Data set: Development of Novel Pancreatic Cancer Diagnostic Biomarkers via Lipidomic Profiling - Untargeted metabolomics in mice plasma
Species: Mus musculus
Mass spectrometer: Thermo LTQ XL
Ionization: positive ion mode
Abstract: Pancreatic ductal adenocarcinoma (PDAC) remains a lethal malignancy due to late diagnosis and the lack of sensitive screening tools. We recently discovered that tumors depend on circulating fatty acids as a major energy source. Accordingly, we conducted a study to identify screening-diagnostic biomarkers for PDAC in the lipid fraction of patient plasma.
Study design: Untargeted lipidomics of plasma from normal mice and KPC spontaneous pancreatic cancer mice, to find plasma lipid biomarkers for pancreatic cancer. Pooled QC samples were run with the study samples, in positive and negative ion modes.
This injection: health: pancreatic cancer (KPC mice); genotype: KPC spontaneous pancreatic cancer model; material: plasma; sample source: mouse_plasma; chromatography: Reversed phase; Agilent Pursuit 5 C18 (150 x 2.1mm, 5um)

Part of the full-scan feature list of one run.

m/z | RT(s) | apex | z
301.139 | 420 | 8.5e5 | -
768.587 | 421 | 7.6e5 | -
259.189 | 423 | 8.8e5 | -
279.157 | 423 | 7.8e5 | -
281.171 | 423 | 4.2e5 | -
391.282 | 423 | 5.3e5 | -
284.293 | 424 | 5.0e5 | -
794.603 | 425 | 3.8e5 | -
734.565 | 428 | 4.0e5 | -
834.597 | 429 | 6.6e5 | 1
760.582 | 432 | 1.6e6 | 1
122.125 | 433 | 3.4e5 | -
810.596 | 438 | 1.3e6 | 1
466.495 | 440 | 6.8e5 | -
195.035 | 441 | 2.3e5 | -
185.092 | 442 | 2.6e5 | -
808.579 | 446 | 2.4e5 | -
786.596 | 446 | 2.2e6 | 1
421.399 | 451 | 5.0e5 | -
104.106 | 454 | 4.3e5 | -
195.035 | 456 | 2.7e5 | -
259.281 | 460 | 8.2e5 | -
259.189 | 461 | 8.4e5 | -
480.511 | 464 | 7.4e6 | 1
259.203 | 470 | 9.8e5 | -
135.101 | 470 | 4.3e5 | -
104.106 | 471 | 5.1e5 | -
270.314 | 472 | 8.8e6 | 1
259.266 | 473 | 7.1e5 | -
185.092 | 474 | 4.2e5 | -
259.189 | 481 | 1.1e6 | -
135.101 | 482 | 4.5e5 | -
494.527 | 483 | 1.2e6 | -
259.204 | 483 | 1.1e6 | -
288.315 | 483 | 6.6e5 | -
259.189 | 484 | 1.0e6 | -
185.092 | 488 | 4.9e5 | -
788.613 | 488 | 5.6e5 | -
79.075 | 488 | 5.6e5 | -
610.538 | 491 | 5.8e5 | -
259.281 | 499 | 8.9e5 | -
104.106 | 499 | 6.5e5 | -
230.247 | 504 | 4.6e5 | -
286.309 | 506 | 3.6e7 | 1
259.189 | 506 | 1.3e6 | -
185.092 | 508 | 6.0e5 | -
79.075 | 509 | 5.8e5 | -
259.281 | 514 | 1.0e6 | -
259.204 | 515 | 1.1e6 | -
104.106 | 515 | 7.7e5 | -
185.092 | 516 | 6.7e5 | -
302.143 | 517 | 6.6e5 | -
298.345 | 520 | 5.8e5 | -
647.456 | 522 | 1.8e6 | 1
259.204 | 522 | 1.3e6 | -
279.158 | 523 | 1.7e6 | -
185.092 | 526 | 6.3e5 | -
508.542 | 528 | 8.9e6 | 1
573.514 | 528 | 9.2e5 | -
463.445 | 541 | 2.4e7 | 1
369.350 | 541 | 9.9e5 | -
309.202 | 545 | 6.1e5 | -
522.558 | 546 | 8.6e5 | -
482.951 | 546 | 6.7e5 | -
813.682 | 554 | 6.8e5 | -
638.568 | 562 | 6.3e5 | -
522.558 | 562 | 5.3e5 | -
259.200 | 572 | 1.2e6 | -
258.278 | 574 | 7.6e6 | -
259.281 | 580 | 1.3e6 | -
259.189 | 588 | 1.3e6 | -
259.281 | 591 | 1.3e6 | -
482.951 | 591 | 8.0e5 | -
391.282 | 591 | 9.9e5 | -
536.574 | 606 | 5.2e6 | 1
601.546 | 606 | 1.3e6 | -
149.022 | 614 | 1.2e6 | -
259.204 | 616 | 1.4e6 | -
494.527 | 616 | 8.4e5 | -
259.189 | 618 | 1.2e6 | -
259.264 | 618 | 1.2e6 | -
259.200 | 625 | 1.2e6 | -
259.281 | 627 | 1.2e6 | -
259.189 | 629 | 1.1e6 | -
259.202 | 632 | 1.2e6 | -
383.814 | 636 | 8.1e5 | -
578.620 | 653 | 6.2e5 | -
83.046 | 667 | 5.5e5 | -
282.174 | 676 | 4.8e5 | -
115.014 | 677 | 6.0e5 | -
369.350 | 690 | 1.4e6 | -
719.570 | 691 | 1.1e6 | 1
629.577 | 706 | 1.0e6 | -
393.296 | 709 | 7.4e5 | -
209.051 | 713 | 1.3e6 | -
83.046 | 713 | 8.3e5 | -
226.950 | 714 | 5.9e5 | -
544.540 | 724 | 6.4e5 | -
522.558 | 725 | 7.7e5 | -
226.950 | 725 | 5.7e5 | -
115.396 | 728 | 6.2e5 | -
282.174 | 735 | 5.1e5 | -
414.266 | 737 | 4.9e5 | -
365.301 | 740 | 1.0e6 | -
83.046 | 749 | 5.8e5 | -
606.652 | 767 | 4.6e5 | -
282.174 | 778 | 5.5e5 | -
115.014 | 788 | 6.7e5 | -
533.524 | 800 | 8.5e6 | 1
369.349 | 800 | 6.8e6 | 1
226.950 | 803 | 7.8e5 | -
695.570 | 804 | 5.1e6 | 1
115.014 | 807 | 6.7e5 | -
393.296 | 819 | 5.7e5 | -
281.171 | 830 | 4.1e6 | -
259.189 | 830 | 1.4e6 | -
393.296 | 830 | 7.7e5 | -
309.202 | 846 | 1.0e6 | -
83.046 | 846 | 6.3e5 | -
171.098 | 859 | 5.1e5 | -
83.046 | 866 | 6.7e5 | -
83.046 | 872 | 6.6e5 | -
301.139 | 872 | 8.5e6 | -
413.264 | 872 | 2.2e6 | -
158.963 | 872 | 5.8e5 | -
282.174 | 872 | 5.4e5 | -
365.301 | 878 | 9.8e5 | -
414.267 | 883 | 4.9e5 | -
83.046 | 887 | 5.9e5 | -
83.046 | 895 | 5.5e5 | -
171.098 | 908 | 5.5e5 | -
671.571 | 928 | 5.2e6 | 1
369.349 | 935 | 6.0e6 | 1
171.098 | 946 | 5.3e5 | -
561.555 | 961 | 1.5e6 | -
185.092 | 973 | 1.5e6 | -
83.046 | 982 | 6.7e5 | -
302.143 | 984 | 1.5e6 | -
115.014 | 985 | 7.7e5 | -
158.963 | 986 | 5.1e5 | -
158.963 | 1000 | 5.9e5 | -
414.267 | 1010 | 4.9e5 | -
143.045 | 1014 | 1.3e6 | -
171.098 | 1014 | 6.0e5 | -
393.296 | 1014 | 7.6e5 | -
282.174 | 1014 | 6.5e5 | -
414.267 | 1024 | 4.9e5 | -
195.035 | 1037 | 7.6e5 | -
466.532 | 1040 | 5.8e5 | -
158.963 | 1052 | 2.2e6 | -
294.937 | 1052 | 6.8e5 | -
171.098 | 1052 | 3.6e5 | -
226.950 | 1053 | 3.4e6 | -
90.976 | 1054 | 1.3e6 | -
83.046 | 1054 | 1.0e6 | -
362.924 | 1054 | 5.5e5 | -
134.117 | 1054 | 5.2e5 | -
118.122 | 1055 | 4.7e5 | -
288.920 | 1057 | 4.0e5 | -
220.933 | 1060 | 4.8e5 | -
152.946 | 1061 | 6.8e5 | -
145.016 | 1064 | 6.7e6 | -
161.065 | 1064 | 9.9e5 | -
129.039 | 1064 | 8.6e5 | -
205.074 | 1064 | 5.8e6 | 1
189.096 | 1064 | 3.6e6 | 1
177.042 | 1064 | 8.1e5 | -
163.027 | 1064 | 5.3e5 | -
191.022 | 1065 | 7.4e5 | -
274.974 | 1065 | 5.0e5 | -
185.092 | 1071 | 3.6e5 | -
143.045 | 1071 | 3.2e5 | -
115.363 | 1077 | 4.3e5 | -
146.003 | 1085 | 3.4e5 | -
115.356 | 1092 | 3.6e5 | -
145.998 | 1092 | 2.9e5 | -
115.359 | 1098 | 3.8e5 | -
195.035 | 1098 | 3.0e5 | -
146.002 | 1098 | 3.1e5 | -
177.042 | 1101 | 2.5e5 | -
121.122 | 1110 | 1.5e7 | -
115.357 | 1110 | 3.3e5 | -
191.022 | 1122 | 2.8e5 | -
115.349 | 1124 | 3.8e5 | -
149.022 | 1127 | 5.3e5 | -
115.349 | 1132 | 3.2e5 | -
145.989 | 1139 | 2.7e5 | -
115.350 | 1142 | 3.7e5 | -
171.098 | 1144 | 2.5e5 | -
115.360 | 1148 | 3.7e5 | -
171.098 | 1161 | 2.6e5 | -
195.035 | 1171 | 2.9e5 | -
115.373 | 1172 | 3.4e5 | -
115.376 | 1175 | 3.2e5 | -
171.098 | 1180 | 2.5e5 | -
115.370 | 1187 | 3.2e5 | -
115.367 | 1190 | 3.3e5 | -
